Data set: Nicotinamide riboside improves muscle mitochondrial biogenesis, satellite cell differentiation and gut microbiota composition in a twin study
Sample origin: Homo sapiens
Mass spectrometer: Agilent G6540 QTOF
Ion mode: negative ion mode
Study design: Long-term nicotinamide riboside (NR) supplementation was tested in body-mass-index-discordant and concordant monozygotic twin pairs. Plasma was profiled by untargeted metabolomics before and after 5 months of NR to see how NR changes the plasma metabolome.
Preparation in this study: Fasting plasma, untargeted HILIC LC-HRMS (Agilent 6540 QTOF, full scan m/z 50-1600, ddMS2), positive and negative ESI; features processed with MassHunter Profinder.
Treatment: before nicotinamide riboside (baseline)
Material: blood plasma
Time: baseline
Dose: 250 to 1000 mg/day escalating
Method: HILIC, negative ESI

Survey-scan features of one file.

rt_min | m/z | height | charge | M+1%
1.04 | 460.996 | 1.3e3 | - | -
1.04 | 605.002 | 1.3e3 | - | -
1.04 | 587.000 | 1.3e3 | - | -
1.04 | 632.999 | 1.3e3 | - | -
1.04 | 565.002 | 1.3e3 | - | -
1.04 | 322.993 | 1.2e3 | - | -
1.05 | 448.308 | 6.3e3 | 1 | 27
1.05 | 408.994 | 1.9e3 | - | -
1.05 | 426.991 | 1.7e3 | - | -
1.05 | 480.999 | 1.7e3 | - | -
1.05 | 334.996 | 1.7e3 | - | -
1.05 | 579.002 | 1.7e3 | - | -
1.05 | 418.994 | 1.6e3 | - | -
1.05 | 292.988 | 1.5e3 | - | -
1.05 | 449.005 | 1.5e3 | - | -
1.05 | 372.997 | 1.4e3 | - | -
1.05 | 212.995 | 1.4e3 | - | -
1.05 | 420.996 | 1.4e3 | - | -
1.05 | 550.995 | 1.3e3 | - | -
1.05 | 589.000 | 1.3e3 | - | -
1.06 | 195.053 | 1.6e3 | - | -
1.06 | 438.998 | 1.5e3 | - | -
1.06 | 386.993 | 1.4e3 | - | -
1.07 | 316.994 | 1.7e3 | - | -
1.10 | 115.040 | 6.3e3 | - | -
1.15 | 568.360 | 2.1e3 | - | -
1.16 | 566.346 | 3.6e3 | 1 | 34
1.18 | 391.000 | 1.3e3 | - | -
1.19 | 632.319 | 1.7e3 | 1 | 35
1.20 | 564.332 | 5.7e3 | 1 | 28
1.22 | 540.331 | 1.2e4 | 1 | 27
1.22 | 608.318 | 2.4e3 | - | -
1.23 | 612.330 | 2.3e3 | 1 | 34
1.23 | 530.302 | 1.5e3 | - | -
1.25 | 588.330 | 7.1e3 | 1 | 34
1.26 | 636.348 | 1.6e3 | 1 | 36
1.26 | 439.000 | 1.3e3 | - | -
1.27 | 568.361 | 1.4e4 | 1 | 30
1.28 | 1089.710 | 1.8e3 | 1 | 53
1.28 | 558.329 | 1.3e3 | - | -
1.29 | 566.346 | 1.8e4 | 1 | 36
1.29 | 634.333 | 2.2e3 | 1 | 38
1.29 | 556.318 | 1.4e3 | - | -
1.30 | 1087.693 | 1.9e3 | 1 | 61
1.30 | 422.999 | 1.3e3 | - | -
1.31 | 291.002 | 1.3e3 | - | -
1.32 | 564.331 | 2.1e4 | 1 | 30
1.32 | 632.319 | 2.2e3 | - | -
1.32 | 244.988 | 1.8e3 | - | -
1.32 | 1083.663 | 1.8e3 | 1 | 57
1.32 | 554.304 | 1.6e3 | - | -
1.34 | 1059.661 | 3.9e3 | 1 | 57
1.35 | 540.331 | 4.2e4 | 1 | 26
1.35 | 608.319 | 2.7e3 | 1 | 46
1.36 | 1035.660 | 6.0e3 | 1 | 50
1.36 | 530.301 | 1.4e3 | - | -
1.36 | 450.993 | 1.3e3 | - | -
1.39 | 538.314 | 2.2e3 | - | -
1.41 | 584.357 | 2.5e3 | 1 | 28
1.42 | 390.997 | 1.7e3 | - | -
1.42 | 468.995 | 1.6e3 | - | -
1.43 | 89.024 | 1.6e3 | - | -
1.43 | 436.999 | 1.2e3 | - | -
1.46 | 581.004 | 1.3e3 | - | -
1.46 | 512.300 | 1.3e3 | - | -
1.47 | 532.996 | 1.4e3 | - | -
1.48 | 522.998 | 1.5e3 | - | -
1.48 | 540.995 | 1.3e3 | - | -
1.51 | 576.248 | 1.3e3 | - | -
1.53 | 336.993 | 1.3e3 | - | -
1.58 | 357.056 | 5.0e3 | - | -
1.58 | 243.063 | 3.2e3 | - | -
1.58 | 289.067 | 1.9e3 | - | -
1.59 | 333.094 | 2.2e3 | - | -
1.60 | 244.989 | 1.3e3 | - | -
1.75 | 294.987 | 1.6e3 | - | -
1.81 | 524.278 | 4.3e3 | 1 | 29
1.84 | 228.038 | 2.0e3 | - | -
1.85 | 500.278 | 4.4e3 | 1 | 34
1.87 | 374.991 | 1.6e3 | - | -
1.87 | 615.001 | 1.5e3 | - | -
1.87 | 308.996 | 1.4e3 | - | -
1.88 | 318.983 | 1.3e3 | - | -
1.88 | 244.987 | 1.3e3 | - | -
1.90 | 478.293 | 2.5e3 | 1 | 24
1.90 | 228.037 | 1.7e3 | - | -
1.90 | 508.995 | 1.2e3 | - | -
1.91 | 185.032 | 1.7e3 | - | -
1.93 | 376.989 | 1.4e3 | - | -
1.97 | 476.279 | 4.0e3 | 1 | 29
1.97 | 263.104 | 2.0e3 | - | -
2.00 | 386.992 | 1.4e3 | - | -
2.01 | 308.999 | 1.3e3 | - | -
2.03 | 452.278 | 1.6e3 | - | -
2.07 | 458.990 | 1.4e3 | - | -
2.13 | 182.032 | 2.1e3 | - | -
2.23 | 244.988 | 1.5e3 | - | -
2.26 | 350.994 | 1.3e3 | - | -
2.28 | 456.994 | 1.3e3 | - | -
2.29 | 400.992 | 1.3e3 | - | -
2.47 | 294.985 | 1.3e3 | - | -
2.50 | 209.067 | 1.1e4 | 1 | 11
2.50 | 199.038 | 4.1e3 | - | -
2.51 | 432.996 | 1.4e3 | - | -
2.51 | 244.987 | 1.4e3 | - | -
2.51 | 421.000 | 1.3e3 | - | -
2.52 | 350.994 | 1.3e3 | - | -
2.54 | 314.990 | 1.3e3 | - | -
2.54 | 436.998 | 1.3e3 | - | -
2.56 | 344.987 | 1.3e3 | - | -
2.65 | 228.038 | 2.3e3 | - | -
2.65 | 376.988 | 1.6e3 | - | -
2.71 | 424.990 | 1.4e3 | - | -
2.92 | 391.001 | 1.6e3 | - | -
2.93 | 418.998 | 1.3e3 | - | -
2.95 | 308.998 | 1.4e3 | - | -
2.99 | 244.987 | 1.2e3 | - | -
3.10 | 376.991 | 1.3e3 | - | -
3.18 | 800.650 | 2.7e3 | 1 | 19
3.18 | 632.727 | 2.5e3 | - | -
3.18 | 884.611 | 2.1e3 | 1 | 49
3.18 | 716.689 | 2.0e3 | - | -
3.18 | 968.572 | 1.5e3 | 1 | 47
3.19 | 718.686 | 1.5e3 | - | -
3.19 | 1138.494 | 1.4e3 | 1 | 38
3.19 | 1306.418 | 1.3e3 | 1 | 33
3.20 | 380.844 | 3.0e3 | - | -
3.20 | 548.767 | 2.6e3 | - | -
3.20 | 1052.533 | 1.3e3 | 1 | 48
3.21 | 296.882 | 4.8e3 | - | -
3.21 | 212.921 | 2.2e3 | - | -
3.21 | 298.881 | 1.4e3 | - | -
3.22 | 128.960 | 2.8e4 | 1 | 2
3.22 | 464.805 | 2.3e3 | - | -
3.25 | 118.931 | 2.1e3 | - | -
3.27 | 1004.082 | 2.0e3 | - | -
3.27 | 1002.084 | 1.4e3 | - | -
3.27 | 1008.078 | 1.3e3 | - | -
3.28 | 108.902 | 6.5e3 | - | -
3.28 | 1006.079 | 1.4e3 | - | -
3.29 | 112.897 | 1.3e3 | - | -
3.37 | 955.974 | 1.7e3 | - | -
3.38 | 132.868 | 1.4e3 | - | -
3.38 | 350.990 | 1.3e3 | - | -
3.39 | 110.899 | 4.9e3 | - | -
3.39 | 92.928 | 2.6e3 | - | -
3.39 | 391.000 | 1.4e3 | - | -
3.39 | 258.764 | 1.3e3 | - | -
3.39 | 332.696 | 1.3e3 | - | -
3.39 | 1004.078 | 1.3e3 | - | -
3.39 | 490.997 | 1.3e3 | - | -
3.39 | 384.994 | 1.3e3 | - | -
3.40 | 324.994 | 1.4e3 | - | -
3.40 | 1006.075 | 1.3e3 | - | -
3.40 | 502.999 | 1.3e3 | - | -
3.40 | 587.009 | 1.3e3 | - | -
3.41 | 134.865 | 1.7e3 | - | -
3.41 | 334.994 | 1.4e3 | - | -
3.42 | 358.995 | 1.5e3 | - | -
3.43 | 94.925 | 2.1e3 | - | -
3.43 | 440.996 | 1.5e3 | - | -
3.43 | 476.996 | 1.4e3 | - | -
3.43 | 460.992 | 1.3e3 | - | -
3.44 | 416.999 | 1.6e3 | - | -
3.44 | 484.993 | 1.3e3 | - | -
3.46 | 284.999 | 1.3e3 | - | -
3.46 | 516.999 | 1.3e3 | - | -
3.48 | 264.992 | 2.0e3 | - | -
3.51 | 432.996 | 1.3e3 | - | -
3.52 | 458.992 | 1.5e3 | - | -
3.53 | 268.987 | 1.4e3 | - | -
3.54 | 318.989 | 1.3e3 | - | -
3.58 | 326.990 | 1.5e3 | - | -
3.59 | 314.991 | 1.4e3 | - | -
3.59 | 318.987 | 1.4e3 | - | -
3.60 | 186.104 | 1.3e3 | - | -
3.61 | 276.993 | 1.6e3 | - | -
3.63 | 356.996 | 1.4e3 | - | -
3.65 | 430.998 | 1.5e3 | - | -
3.65 | 538.999 | 1.4e3 | - | -
3.65 | 374.991 | 1.4e3 | - | -
3.65 | 436.993 | 1.2e3 | - | -
3.67 | 523.002 | 1.3e3 | - | -
3.71 | 318.984 | 1.4e3 | - | -
3.71 | 368.990 | 1.3e3 | - | -
3.73 | 243.063 | 3.3e3 | - | -
3.74 | 268.988 | 1.4e3 | - | -
3.77 | 376.990 | 1.4e3 | - | -
3.83 | 390.998 | 1.5e3 | - | -
3.83 | 350.992 | 1.2e3 | - | -
3.84 | 358.995 | 1.5e3 | - | -
3.87 | 318.986 | 1.3e3 | - | -
3.89 | 426.991 | 1.3e3 | - | -
3.90 | 356.993 | 1.3e3 | - | -
3.91 | 294.986 | 1.5e3 | - | -
3.92 | 472.999 | 1.4e3 | - | -
3.93 | 326.992 | 1.5e3 | - | -
3.95 | 374.991 | 1.3e3 | - | -
3.96 | 244.987 | 1.9e3 | - | -
3.96 | 456.993 | 1.4e3 | - | -
